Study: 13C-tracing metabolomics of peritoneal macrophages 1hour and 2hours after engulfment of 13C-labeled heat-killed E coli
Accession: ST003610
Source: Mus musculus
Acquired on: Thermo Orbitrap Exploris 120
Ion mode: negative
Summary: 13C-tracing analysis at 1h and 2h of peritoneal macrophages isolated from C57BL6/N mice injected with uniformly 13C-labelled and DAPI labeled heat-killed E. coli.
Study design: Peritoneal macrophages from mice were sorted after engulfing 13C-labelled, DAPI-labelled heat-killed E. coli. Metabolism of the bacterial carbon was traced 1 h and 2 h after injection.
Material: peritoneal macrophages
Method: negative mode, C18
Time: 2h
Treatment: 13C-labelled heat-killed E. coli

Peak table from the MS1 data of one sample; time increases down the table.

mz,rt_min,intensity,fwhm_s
269.916,0.54,1.1e5,1
298.930,0.54,8.5e4,2
286.927,0.54,5.9e4,1
519.052,0.54,5.5e4,1
284.911,0.55,4.0e5,3
296.820,0.55,1.9e5,1
289.033,0.55,1.2e5,3
429.020,0.55,1.2e5,2
427.007,0.55,8.4e4,1
319.567,0.55,7.9e4,1
212.910,0.55,5.9e4,1
466.962,0.55,5.7e4,1
254.959,0.55,5.2e4,1
444.980,0.55,3.9e5,2
266.958,0.55,2.3e5,2
442.980,0.55,1.1e5,2
354.984,0.55,1.0e5,2
326.979,0.55,9.2e4,2
378.981,0.55,6.8e4,1
313.531,0.55,6.3e4,2
150.890,0.56,2.7e5,4
412.882,0.56,2.6e5,1
282.953,0.56,2.4e5,2
326.989,0.56,2.3e5,2
446.975,0.56,1.6e5,2
390.900,0.56,1.5e5,1
542.957,0.56,1.4e5,2
364.945,0.56,1.3e5,2
251.989,0.56,1.2e5,2
266.005,0.56,1.2e5,2
445.977,0.56,1.0e5,2
286.843,0.56,9.9e4,2
454.976,0.56,8.3e4,1
121.030,0.56,7.5e4,10
539.949,0.56,7.4e4,2
239.034,0.56,7.0e4,2
204.004,0.56,6.8e4,2
399.010,0.56,5.9e4,2
154.928,0.56,5.0e5,3
233.078,0.56,4.5e5,2
216.928,0.56,4.5e5,2
314.905,0.56,3.8e5,2
445.053,0.56,3.4e5,2
282.963,0.56,2.3e5,2
111.009,0.56,2.1e5,2
230.007,0.56,2.0e5,2
389.060,0.56,1.9e5,2
198.918,0.56,1.8e5,2
198.893,0.56,1.7e5,2
420.996,0.56,1.7e5,2
129.019,0.56,1.6e5,3
102.056,0.56,1.4e5,2
420.022,0.56,1.4e5,2
98.967,0.56,1.2e5,4
178.940,0.56,1.1e5,2
152.887,0.56,1.1e5,4
180.900,0.56,1.0e5,2
253.050,0.56,1.0e5,2
330.870,0.56,7.9e4,2
114.020,0.56,6.7e4,4
493.027,0.56,6.3e4,1
287.841,0.56,6.2e4,2
336.888,0.56,6.1e4,1
333.059,0.56,5.9e4,2
204.051,0.56,5.3e4,1
170.833,0.56,5.1e5,1
640.140,0.56,3.7e5,2
178.884,0.56,3.4e5,2
168.836,0.56,3.3e5,2
237.989,0.56,3.2e5,2
244.023,0.56,3.1e5,2
172.830,0.56,2.8e5,1
206.870,0.56,2.7e5,2
267.072,0.56,2.7e5,1
208.867,0.56,2.2e5,2
158.925,0.56,2.2e5,2
179.892,0.56,2.1e5,2
193.035,0.56,2.0e5,1
156.925,0.56,1.7e5,3
88.040,0.56,1.5e5,2
225.841,0.56,1.4e5,2
225.062,0.56,1.4e5,1
192.959,0.56,1.2e5,4
85.029,0.56,1.1e5,2
254.913,0.56,8.7e4,1
172.832,0.56,8.2e4,1
478.088,0.56,8.1e4,2
80.975,0.56,7.9e4,2
131.035,0.56,6.5e4,1
274.872,0.56,6.1e4,2
219.978,0.56,5.9e4,2
245.043,0.57,5.5e5,2
308.099,0.57,5.4e5,1
185.013,0.57,4.9e5,2
173.009,0.57,4.4e5,2
165.040,0.57,3.9e5,2
87.009,0.57,3.9e5,2
188.866,0.57,3.4e5,2
211.001,0.57,3.2e5,1
166.835,0.57,3.1e5,1
105.019,0.57,3.1e5,1
98.974,0.57,2.8e5,2
71.014,0.57,2.5e5,2
147.030,0.57,2.4e5,2
166.837,0.57,2.1e5,1
164.838,0.57,2.1e5,1
422.954,0.57,2.0e5,2
280.036,0.57,1.9e5,1
144.870,0.57,1.9e5,2
171.006,0.57,1.9e5,2
146.867,0.57,1.7e5,2
113.024,0.57,1.5e5,2
180.860,0.57,1.5e5,3
168.832,0.57,1.4e5,1
189.863,0.57,1.3e5,2
124.991,0.57,1.3e5,1
377.086,0.57,1.1e5,2
161.046,0.57,1.1e5,2
215.869,0.57,1.1e5,2
379.972,0.57,1.0e5,2
224.843,0.57,9.2e4,2
259.971,0.57,9.1e4,2
227.838,0.57,8.1e4,2
148.864,0.57,7.7e4,2
119.035,0.57,7.5e4,1
357.948,0.57,6.8e4,2
260.826,0.57,6.5e4,1
151.063,0.57,5.8e4,2
251.913,0.57,5.8e4,1
191.861,0.57,5.7e4,2
145.051,0.57,5.5e4,3
445.017,0.57,5.0e5,1
218.035,0.57,4.1e5,1
242.991,0.57,3.9e5,2
167.834,0.57,3.7e5,1
172.989,0.57,3.6e5,1
94.925,0.57,3.3e5,2
243.968,0.57,3.1e5,1
142.999,0.57,2.8e5,2
252.881,0.57,2.6e5,1
210.983,0.57,1.9e5,1
164.836,0.57,1.9e5,1
226.012,0.57,1.9e5,1
157.863,0.57,1.8e5,3
249.881,0.57,1.8e5,1
460.028,0.57,1.7e5,1
246.882,0.57,1.7e5,1
178.894,0.57,1.6e5,1
250.880,0.57,1.5e5,1
254.883,0.57,1.5e5,1
138.890,0.57,1.4e5,4
220.032,0.57,1.4e5,1
244.988,0.57,1.4e5,1
212.023,0.57,1.3e5,2
99.009,0.57,1.3e5,2
152.002,0.57,1.2e5,1
207.015,0.57,1.2e5,2
156.866,0.57,1.2e5,2
248.880,0.57,1.1e5,1
228.064,0.57,1.1e5,2
111.020,0.57,1.1e5,2
210.931,0.57,9.8e4,4
251.881,0.57,9.6e4,1
254.878,0.57,9.4e4,1
172.843,0.57,8.9e4,3
212.999,0.57,8.9e4,2
304.061,0.57,8.8e4,2
177.860,0.57,8.3e4,3
73.029,0.57,8.2e4,2
342.060,0.57,8.1e4,1
179.860,0.57,7.0e4,3
211.929,0.57,6.7e4,4
182.862,0.57,6.5e4,1
230.015,0.57,6.3e4,4
100.934,0.57,6.2e4,2
302.055,0.58,1.9e5,2
154.869,0.58,1.8e5,4
171.947,0.58,1.2e5,2
272.089,0.58,1.1e5,2
446.965,0.58,1.1e5,2
492.070,0.58,9.9e4,2
170.911,0.58,9.1e4,2
72.993,0.58,8.1e4,2
155.002,0.58,7.9e4,5
288.066,0.58,7.1e4,1
257.811,0.58,6.2e4,1
201.071,0.58,6.2e4,2
118.016,0.58,6.0e4,5
189.040,0.58,3.2e5,2
307.074,0.58,2.0e5,2
426.035,0.58,1.9e5,1
406.002,0.58,1.6e5,2
161.914,0.58,1.0e5,1
189.004,0.58,9.0e4,2
476.075,0.58,8.4e4,2
178.859,0.58,7.8e4,2
109.041,0.58,5.6e4,12
120.032,0.59,3.5e5,13
328.059,0.59,3.1e5,1
338.067,0.59,1.4e5,1
